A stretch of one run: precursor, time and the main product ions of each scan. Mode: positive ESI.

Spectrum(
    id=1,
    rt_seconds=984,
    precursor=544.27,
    productMz=[86.0970, 104.1073, 184.0731, 185.0767, 359.2573],
    rel_int=[4, 13, 100, 5, 11]
)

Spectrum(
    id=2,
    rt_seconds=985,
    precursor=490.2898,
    productMz=[120.9662, 145.9973, 164.0081, 166.0627, 327.2887, 328.2920, 349.2711, 431.2544, 447.2472, 448.2508, 490.2846],
    rel_int=[77, 5, 84, 7, 100, 25, 6, 4, 77, 20, 7]
)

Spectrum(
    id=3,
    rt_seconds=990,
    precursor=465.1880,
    productMz=[85.0289, 92.0994, 97.1016, 168.0785, 184.0729, 191.1064, 311.2587, 325.2731, 379.1141, 465.1878],
    rel_int=[5, 2, 2, 13, 9, 13, 3, 48, 3, 100]
)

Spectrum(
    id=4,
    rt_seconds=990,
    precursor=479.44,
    productMz=[104.1073, 308.2940, 325.2733, 339.2890, 423.3748, 461.4260, 479.4390],
    rel_int=[7, 6, 58, 100, 7, 7, 17]
)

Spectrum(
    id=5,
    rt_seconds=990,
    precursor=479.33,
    productMz=[104.1073, 168.0784, 308.2942, 325.2731, 339.2888, 423.3760, 461.4276, 479.3360],
    rel_int=[6, 5, 5, 59, 100, 7, 6, 22]
)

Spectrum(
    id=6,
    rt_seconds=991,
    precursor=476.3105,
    productMz=[104.1073, 339.2856, 419.2528, 420.2562],
    rel_int=[8, 4, 100, 25]
)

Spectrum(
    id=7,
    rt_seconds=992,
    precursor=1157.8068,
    productMz=[327.2888, 549.4877, 550.4906],
    rel_int=[31, 100, 32]
)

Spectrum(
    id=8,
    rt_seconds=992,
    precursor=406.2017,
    productMz=[212.1180, 213.1212, 313.1445, 406.2020],
    rel_int=[100, 12, 9, 26]
)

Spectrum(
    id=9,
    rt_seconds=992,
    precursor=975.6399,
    productMz=[104.1071, 184.0730, 508.3392],
    rel_int=[15, 100, 11]
)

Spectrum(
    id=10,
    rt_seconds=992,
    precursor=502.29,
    productMz=[104.1071, 120.9663, 145.9976, 164.0084, 184.0733, 313.2732, 325.2722, 339.2890, 361.2720, 427.2218, 441.2386, 442.2422, 445.2322, 446.2357, 459.2472, 460.2526, 502.2876],
    rel_int=[5, 15, 4, 13, 4, 37, 18, 19, 7, 6, 20, 5, 69, 15, 100, 29, 22]
)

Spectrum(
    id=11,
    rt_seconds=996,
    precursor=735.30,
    productMz=[167.9797, 237.0091, 327.2887, 329.0551, 391.0130, 409.0234, 410.0285, 413.2085, 478.2306, 547.4722],
    rel_int=[15, 26, 11, 5, 17, 100, 14, 10, 11, 17]
)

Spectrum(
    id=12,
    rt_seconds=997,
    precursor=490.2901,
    productMz=[72.0813, 120.9662, 145.9977, 164.0081, 166.0623, 313.2736, 327.2887, 328.2916, 349.2710, 415.2221, 431.2522, 433.2329, 447.2473, 448.2510, 490.2873],
    rel_int=[4, 82, 6, 86, 11, 4, 100, 23, 7, 4, 6, 20, 78, 19, 7]
)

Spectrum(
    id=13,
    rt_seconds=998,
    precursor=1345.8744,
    productMz=[104.1076, 134.1367, 146.9818, 281.7314, 481.3177, 568.9214, 616.2460, 677.4269, 678.4221, 691.4422, 692.4475, 1075.6555, 1076.6648, 1077.6508, 1345.8699],
    rel_int=[1, 1, 1, 1, 1, 1, 1, 6, 2, 8, 2, 2, 2, 1, 100]
)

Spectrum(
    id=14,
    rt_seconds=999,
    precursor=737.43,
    productMz=[164.0079, 549.4873, 575.5035, 597.4846, 695.4606, 737.4317],
    rel_int=[8, 90, 5, 10, 4, 100]
)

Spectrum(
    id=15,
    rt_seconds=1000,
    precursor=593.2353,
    productMz=[69.0707, 96.0533, 104.1072, 105.0338, 133.0854, 146.9817, 191.1062, 217.8032, 231.0987, 379.1136, 381.9572, 453.3586, 533.2648, 587.6959, 593.2348],
    rel_int=[1, 1, 4, 1, 1, 4, 11, 1, 1, 1, 1, 1, 3, 1, 100]
)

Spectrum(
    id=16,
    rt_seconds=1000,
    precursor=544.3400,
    productMz=[104.1074, 184.0732, 185.0765, 359.2573, 484.2522],
    rel_int=[12, 100, 5, 11, 4]
)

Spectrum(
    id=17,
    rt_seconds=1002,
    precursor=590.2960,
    productMz=[69.0706, 149.0233, 167.0340, 199.0750, 217.0858, 235.0961, 253.1068, 321.1693, 322.1726, 383.1120, 384.1149, 401.1233, 402.1236, 469.1857, 470.1887, 555.2589, 556.2612],
    rel_int=[14, 28, 8, 6, 12, 38, 19, 100, 19, 55, 11, 22, 5, 54, 15, 35, 15]
)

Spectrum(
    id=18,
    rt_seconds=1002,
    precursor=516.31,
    productMz=[72.0815, 120.9668, 146.9822, 339.2502, 339.2904, 427.2211, 457.2339, 459.2475, 460.2524, 516.3052],
    rel_int=[100, 6, 6, 7, 12, 11, 8, 28, 8, 14]
)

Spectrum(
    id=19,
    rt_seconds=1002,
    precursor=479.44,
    productMz=[104.1074, 168.0786, 184.0732, 227.1572, 325.2732, 339.2889, 423.3757, 424.3773, 461.4269, 462.4299, 479.4388],
    rel_int=[6, 5, 8, 4, 69, 100, 11, 4, 11, 4, 30]
)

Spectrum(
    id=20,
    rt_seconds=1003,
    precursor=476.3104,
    productMz=[104.1073, 184.0731, 419.2525, 420.2563],
    rel_int=[12, 4, 100, 20]
)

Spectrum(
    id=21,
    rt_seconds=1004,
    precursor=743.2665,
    productMz=[195.0027, 549.4829, 595.2499, 596.2553, 603.5375, 743.2631],
    rel_int=[100, 11, 27, 6, 5, 32]
)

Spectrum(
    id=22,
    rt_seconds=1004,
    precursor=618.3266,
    productMz=[74.0013, 92.1072, 104.1075, 123.9190, 153.8436, 156.9443, 184.0732, 231.9994, 305.9803, 307.1864, 404.4929],
    rel_int=[5, 15, 32, 6, 7, 6, 8, 7, 100, 26, 6]
)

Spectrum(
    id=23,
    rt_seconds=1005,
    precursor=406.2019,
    productMz=[195.0915, 212.1180, 213.1212, 313.1446, 406.2021],
    rel_int=[5, 100, 14, 8, 27]
)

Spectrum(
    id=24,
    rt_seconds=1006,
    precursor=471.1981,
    productMz=[62.0608, 298.3009, 327.2890, 328.2924, 329.2953, 330.2973, 471.1985],
    rel_int=[3, 1, 7, 7, 27, 4, 100]
)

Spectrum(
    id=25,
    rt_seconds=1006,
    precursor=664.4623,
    productMz=[57.0707, 73.0291, 87.0446, 89.0602, 121.0646, 131.0703, 133.0859, 147.0804, 165.0906, 177.1121, 191.1065, 209.1175, 233.1901, 259.2056, 277.2158, 278.2189, 321.2420],
    rel_int=[26, 45, 22, 100, 11, 11, 90, 6, 18, 20, 5, 7, 22, 6, 41, 8, 5]
)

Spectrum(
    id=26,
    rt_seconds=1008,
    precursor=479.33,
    productMz=[184.0732, 325.2732, 339.2888, 423.3760, 461.4271, 479.3361],
    rel_int=[4, 25, 100, 5, 5, 15]
)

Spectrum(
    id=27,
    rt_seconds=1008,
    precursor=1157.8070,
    productMz=[327.2897, 549.4871, 550.4894],
    rel_int=[13, 100, 26]
)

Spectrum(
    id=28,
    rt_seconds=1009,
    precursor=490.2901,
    productMz=[120.9663, 145.9977, 164.0083, 327.2888, 429.2373, 430.2399, 447.2475, 448.2510, 490.2881],
    rel_int=[11, 4, 7, 16, 18, 4, 100, 25, 6]
)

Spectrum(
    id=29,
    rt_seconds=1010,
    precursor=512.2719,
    productMz=[89.0601, 133.0857, 167.9795, 184.0732, 185.0768, 186.0771, 339.2888, 371.3158, 451.2187, 452.2223, 512.2698],
    rel_int=[7, 6, 37, 19, 8, 5, 14, 10, 100, 23, 58]
)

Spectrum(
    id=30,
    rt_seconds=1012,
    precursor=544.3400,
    productMz=[104.1073, 184.0731, 185.0762, 359.2570, 544.3379],
    rel_int=[11, 100, 4, 11, 4]
)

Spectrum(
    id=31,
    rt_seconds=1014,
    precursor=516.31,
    productMz=[72.0814, 120.9662, 146.9815, 339.2509, 339.2885, 340.2924, 361.2706, 427.2206, 457.2327, 459.2478, 460.2502, 516.3069],
    rel_int=[92, 30, 9, 4, 54, 11, 10, 9, 8, 100, 19, 22]
)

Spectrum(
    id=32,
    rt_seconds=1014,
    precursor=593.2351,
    productMz=[86.0969, 146.9815, 387.2901, 409.2711, 445.2192, 446.2229, 533.2632, 534.2687, 593.2360],
    rel_int=[11, 38, 6, 13, 80, 21, 17, 7, 100]
)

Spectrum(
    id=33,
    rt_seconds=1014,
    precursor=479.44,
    productMz=[104.1073, 184.0735, 325.2732, 339.2890, 423.3759, 461.4276, 479.4388],
    rel_int=[4, 7, 39, 100, 9, 9, 24]
)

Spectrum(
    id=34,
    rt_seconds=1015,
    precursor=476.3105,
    productMz=[72.0816, 89.0602, 104.1071, 419.2529, 420.2567, 433.2336],
    rel_int=[6, 5, 8, 100, 24, 4]
)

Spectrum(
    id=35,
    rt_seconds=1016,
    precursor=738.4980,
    productMz=[81.0708, 120.9662, 164.0083, 237.2201, 239.2373, 311.2576, 549.4874, 550.4904, 575.5010, 597.4847, 598.4880],
    rel_int=[5, 19, 31, 6, 7, 6, 100, 47, 8, 19, 8]
)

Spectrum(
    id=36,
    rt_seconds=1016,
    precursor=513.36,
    productMz=[89.0602, 104.1076, 167.9798, 184.0736, 311.2573, 371.3140, 451.2192, 452.2216, 479.3722],
    rel_int=[10, 4, 31, 4, 4, 5, 100, 31, 8]
)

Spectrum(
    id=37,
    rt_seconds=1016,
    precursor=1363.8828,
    productMz=[121.0503, 521.1314, 577.8945, 691.4324, 695.4296, 843.0051, 1188.1329, 1363.8796],
    rel_int=[4, 5, 5, 8, 20, 5, 6, 100]
)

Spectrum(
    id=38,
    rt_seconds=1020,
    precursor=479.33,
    productMz=[104.1071, 167.0678, 168.0784, 184.0735, 227.1567, 325.2731, 339.2889, 423.3761, 424.3797, 461.4278, 462.4316],
    rel_int=[6, 4, 4, 12, 4, 63, 100, 17, 6, 17, 7]
)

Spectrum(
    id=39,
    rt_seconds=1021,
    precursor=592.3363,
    productMz=[59.9472, 86.0970, 92.1066, 95.0860, 133.0856, 146.9814, 233.8783, 309.2806, 387.2885, 409.2717, 410.2739, 533.2617, 534.2694, 582.2673],
    rel_int=[4, 30, 12, 5, 6, 100, 5, 6, 17, 46, 10, 67, 8, 6]
)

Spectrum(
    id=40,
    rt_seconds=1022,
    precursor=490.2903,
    productMz=[120.9663, 164.0081, 195.0024, 327.2890, 328.2932, 429.2372, 430.2426, 447.2477, 448.2512, 490.2861],
    rel_int=[15, 13, 5, 23, 5, 18, 4, 100, 24, 7]
)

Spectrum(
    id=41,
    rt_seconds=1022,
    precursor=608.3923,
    productMz=[109.1014, 173.1167, 191.1066, 235.0963, 239.2365, 313.1641, 352.1490, 461.2162, 467.3723, 468.3753, 517.2790],
    rel_int=[20, 16, 10, 4, 4, 9, 8, 17, 100, 31, 11]
)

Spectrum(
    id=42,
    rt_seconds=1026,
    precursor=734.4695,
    productMz=[88.0579, 89.0599, 92.0994, 128.9776, 167.9793, 185.9898, 210.1268, 289.8435, 409.0230, 413.2043, 431.9035, 478.2283, 530.3146, 599.5457, 734.4650],
    rel_int=[6, 7, 9, 6, 15, 9, 6, 6, 41, 26, 7, 12, 8, 6, 100]
)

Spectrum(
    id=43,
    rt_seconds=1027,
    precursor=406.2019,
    productMz=[195.0915, 212.1180, 213.1211, 313.1444, 406.2023],
    rel_int=[5, 100, 12, 8, 25]
)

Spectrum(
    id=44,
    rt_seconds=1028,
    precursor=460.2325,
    productMz=[69.0705, 105.0338, 191.1064, 192.1099, 235.0961, 253.1065, 321.1691, 322.1725, 357.1331, 425.1950],
    rel_int=[10, 14, 100, 12, 15, 8, 56, 12, 9, 5]
)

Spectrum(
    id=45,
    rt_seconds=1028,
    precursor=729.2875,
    productMz=[92.1060, 145.1027, 184.0527, 191.1064, 200.2060, 205.0347, 485.2729, 589.5137, 729.2877],
    rel_int=[12, 5, 6, 13, 6, 7, 8, 9, 100]
)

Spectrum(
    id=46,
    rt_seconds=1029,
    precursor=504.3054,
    productMz=[72.0814, 120.9663, 168.0782, 178.0233, 191.1066, 195.0031, 327.2888, 328.2919, 349.2715, 447.2476, 448.2512],
    rel_int=[6, 63, 10, 7, 4, 5, 100, 28, 8, 81, 20]
)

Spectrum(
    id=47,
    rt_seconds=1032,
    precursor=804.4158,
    productMz=[69.0706, 129.0542, 132.1738, 147.0648, 149.0230, 150.0264, 215.1273, 216.1308, 235.0961, 236.0997, 301.2004, 302.2032, 321.1694, 322.1722, 445.6559, 449.2173, 469.1871, 499.7026, 535.2939, 538.7361, 771.6458],
    rel_int=[7, 6, 5, 9, 89, 5, 54, 5, 73, 5, 100, 18, 58, 7, 4, 20, 7, 6, 8, 5, 5]
)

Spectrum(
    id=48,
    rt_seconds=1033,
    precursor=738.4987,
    productMz=[95.0859, 120.9663, 164.0080, 237.2211, 549.4872, 550.4899, 575.5004, 576.5058, 597.4861, 598.4871],
    rel_int=[8, 22, 39, 9, 100, 42, 16, 4, 14, 9]
)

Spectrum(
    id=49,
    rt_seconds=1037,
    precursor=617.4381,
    productMz=[69.0711, 104.1073, 140.1272, 146.9816, 171.9917, 302.0280, 305.1707, 305.9799, 307.1876, 308.1884, 349.1635, 363.2137, 395.7423, 398.2698, 617.4371],
    rel_int=[4, 13, 4, 8, 4, 4, 4, 84, 26, 5, 6, 16, 4, 4, 100]
)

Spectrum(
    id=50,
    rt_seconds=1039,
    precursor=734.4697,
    productMz=[92.1067, 96.9082, 163.8840, 167.9798, 187.1707, 237.0089, 349.6985, 409.0249, 413.2059, 478.2267, 734.4709],
    rel_int=[11, 5, 5, 20, 5, 7, 6, 22, 10, 6, 100]
)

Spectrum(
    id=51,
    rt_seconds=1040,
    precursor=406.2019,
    productMz=[212.1179, 213.1211, 313.1442, 406.2018],
    rel_int=[100, 14, 7, 25]
)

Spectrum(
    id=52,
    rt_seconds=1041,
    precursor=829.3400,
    productMz=[92.0989, 318.3696, 321.1717, 337.7201, 589.1575, 716.4944, 829.3415],
    rel_int=[10, 4, 5, 4, 4, 4, 100]
)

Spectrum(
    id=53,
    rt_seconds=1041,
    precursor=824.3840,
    productMz=[69.0706, 149.0231, 217.0858, 235.0962, 321.1687, 322.1713],
    rel_int=[11, 59, 4, 62, 100, 19]
)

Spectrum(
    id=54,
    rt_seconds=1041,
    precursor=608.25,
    productMz=[105.0335, 109.1015, 149.0229, 173.1172, 191.1064, 192.1104, 235.0962, 236.0999, 467.3725, 468.3758, 590.3782],
    rel_int=[5, 7, 7, 7, 64, 5, 74, 10, 100, 34, 5]
)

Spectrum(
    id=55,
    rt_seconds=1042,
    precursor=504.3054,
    productMz=[72.0814, 120.9663, 146.9816, 164.0079, 168.0785, 178.0243, 195.0033, 327.2888, 328.2922, 349.2705, 445.2328, 447.2472, 448.2517],
    rel_int=[8, 61, 6, 5, 9, 8, 5, 100, 23, 6, 5, 82, 17]
)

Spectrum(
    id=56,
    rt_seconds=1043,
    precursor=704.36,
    productMz=[105.0338, 191.1064, 221.1163, 227.1274, 235.0964, 239.2369, 253.1057, 313.2716, 321.1689, 351.1797, 449.2162, 455.2037, 461.2137, 462.2189, 479.2279, 563.5036, 564.5076, 565.2987, 566.2999, 583.2516, 669.3286, 670.3279],
    rel_int=[15, 76, 29, 66, 34, 7, 7, 5, 15, 7, 27, 8, 24, 7, 27, 100, 51, 6, 5, 16, 49, 15]
)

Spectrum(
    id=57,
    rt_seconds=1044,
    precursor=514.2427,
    productMz=[69.0706, 89.0602, 105.0915, 149.0231, 217.0857, 235.0957, 321.1693, 322.1725],
    rel_int=[4, 4, 8, 14, 8, 20, 100, 18]
)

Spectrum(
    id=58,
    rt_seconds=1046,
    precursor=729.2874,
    productMz=[92.0995, 119.9011, 191.1067, 288.8880, 634.9883, 679.0951, 729.2878],
    rel_int=[9, 3, 19, 4, 3, 4, 100]
)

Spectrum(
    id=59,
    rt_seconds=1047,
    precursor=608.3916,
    productMz=[92.1066, 109.1018, 173.1172, 198.1491, 239.2369, 313.2728, 352.1505, 467.3721, 468.3738],
    rel_int=[6, 19, 16, 4, 5, 4, 5, 100, 26]
)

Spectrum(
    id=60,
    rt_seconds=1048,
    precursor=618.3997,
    productMz=[163.1122, 267.1223, 268.1258, 305.9801, 323.1848, 324.1880, 359.2576, 415.1744, 416.1774, 433.1857, 471.2375, 472.2387, 527.3001, 528.3040],
    rel_int=[4, 99, 11, 13, 100, 20, 11, 44, 11, 10, 30, 7, 30, 10]
)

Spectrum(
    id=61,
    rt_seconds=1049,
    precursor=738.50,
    productMz=[81.0704, 83.0860, 120.9663, 121.1012, 164.0082, 237.2216, 311.2592, 549.4877, 550.4902, 575.5026, 576.5061, 597.4863, 598.4853],
    rel_int=[4, 4, 26, 5, 49, 8, 8, 100, 41, 19, 4, 19, 5]
)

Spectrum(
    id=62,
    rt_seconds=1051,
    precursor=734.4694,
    productMz=[167.9799, 185.9907, 298.6808, 369.3347, 386.3565, 415.2225, 478.2338, 537.3983, 734.4732],
    rel_int=[12, 8, 7, 7, 8, 10, 11, 7, 100]
)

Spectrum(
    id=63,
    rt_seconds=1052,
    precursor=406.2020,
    productMz=[195.0916, 212.1180, 213.1214, 313.1442, 406.2025],
    rel_int=[5, 100, 13, 8, 24]
)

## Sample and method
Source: Theonella swinhoei
Acquired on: Q Exactive
Preparation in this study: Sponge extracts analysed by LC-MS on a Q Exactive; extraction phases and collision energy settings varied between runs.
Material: sponge tissue
Dataset: Theonella swinhoei (white chemotype)
